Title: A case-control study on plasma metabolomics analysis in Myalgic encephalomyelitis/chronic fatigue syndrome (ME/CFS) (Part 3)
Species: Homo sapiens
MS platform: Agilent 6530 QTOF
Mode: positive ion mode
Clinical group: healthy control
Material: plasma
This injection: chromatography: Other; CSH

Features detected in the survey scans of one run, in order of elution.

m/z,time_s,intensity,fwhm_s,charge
669.557,600,6.6e3,6,1
965.826,600,4.2e3,6,-
877.797,600,2.6e3,2,-
685.532,600,2.6e3,2,-
269.249,600,2.2e3,3,-
934.789,601,2.4e3,8,-
272.269,601,2.4e3,4,-
938.812,601,5.6e3,6,-
720.663,601,5.0e3,3,-
964.829,601,5.0e3,6,1
252.228,601,3.2e3,6,-
974.807,601,3.0e3,8,-
167.149,601,2.8e3,8,-
200.074,601,2.3e3,4,-
825.694,602,7.4e3,5,1
862.781,602,4.0e3,6,-
972.801,602,3.7e3,6,-
592.955,602,3.1e3,10,-
281.161,602,2.5e3,6,-
533.911,602,2.2e3,11,-
236.166,602,5.4e3,3,-
254.241,602,3.3e3,17,-
440.212,603,3.1e3,7,-
867.681,603,4.9e3,6,1
138.127,603,4.2e3,32,-
199.172,603,3.2e3,10,-
823.750,603,2.8e3,3,-
863.779,604,2.2e3,7,-
302.144,604,3.2e3,7,-
195.125,604,3.0e3,4,-
252.224,604,2.4e3,3,-
258.101,605,2.3e3,5,-
974.820,605,3.3e3,3,-
909.669,605,2.7e3,7,1
136.067,607,3.2e3,13,-
178.120,607,3.1e3,7,-
383.323,607,2.3e3,4,-
960.869,607,2.3e3,5,-
993.639,607,2.8e3,7,-
300.146,608,7.2e3,34,-
